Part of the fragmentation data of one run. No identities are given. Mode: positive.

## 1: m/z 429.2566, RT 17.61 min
ABUNDANT [>40%]: 429.252	429.261
LESS ABUNDANT [10-40%]: 59.062

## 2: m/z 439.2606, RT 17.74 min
ABUNDANT [>40%]: 439.260	439.266
LESS ABUNDANT [10-40%]: 183.018	183.025
LOW ABUNDANCE [<10%]: 255.026	271.970	379.201	395.062

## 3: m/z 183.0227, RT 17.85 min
ABUNDANT [>40%]: 124.968	141.990	141.993	141.997	142.000	165.995	183.022
LESS ABUNDANT [10-40%]: 141.966	165.990	166.001

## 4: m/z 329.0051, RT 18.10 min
ABUNDANT [>40%]: 329.001	329.006
LESS ABUNDANT [10-40%]: 98.981	98.987	174.990	176.986	251.001	252.990	252.997

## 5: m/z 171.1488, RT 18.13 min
ABUNDANT [>40%]: 171.146	171.152
LESS ABUNDANT [10-40%]: 72.045	89.075
LOW ABUNDANCE [<10%]: 53.058	70.067	89.071	129.063

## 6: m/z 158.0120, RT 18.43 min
ABUNDANT [>40%]: 98.976	158.010	158.015
LESS ABUNDANT [10-40%]: 98.972	98.983
LOW ABUNDANCE [<10%]: 54.985

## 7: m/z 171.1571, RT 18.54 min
ABUNDANT [>40%]: 171.156
LESS ABUNDANT [10-40%]: 72.049	89.070	89.078	153.090
LOW ABUNDANCE [<10%]: 55.054	70.064

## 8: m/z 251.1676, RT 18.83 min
ABUNDANT [>40%]: 59.050	98.981	98.987	174.990	251.167
LESS ABUNDANT [10-40%]: 169.101

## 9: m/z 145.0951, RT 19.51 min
ABUNDANT [>40%]: 69.033	87.044	87.047	127.078	145.093	145.096
LESS ABUNDANT [10-40%]: 87.051	127.071

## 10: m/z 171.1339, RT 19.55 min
ABUNDANT [>40%]: 89.083	171.137
LESS ABUNDANT [10-40%]: 55.067	59.051	72.052	83.084	83.093	84.080	87.058	87.077

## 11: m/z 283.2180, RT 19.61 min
ABUNDANT [>40%]: 89.062	133.082	133.090	222.874	238.931
LESS ABUNDANT [10-40%]: 255.139	255.214

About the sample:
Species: Homo sapiens
Preparation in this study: Plasma lipid extraction; UPLC (ACQUITY H-Class) coupled to TripleTOF 5600 mass spectrometer.
Material: plasma
Clinical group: cervical intraepithelial neoplasia grade 1
Study: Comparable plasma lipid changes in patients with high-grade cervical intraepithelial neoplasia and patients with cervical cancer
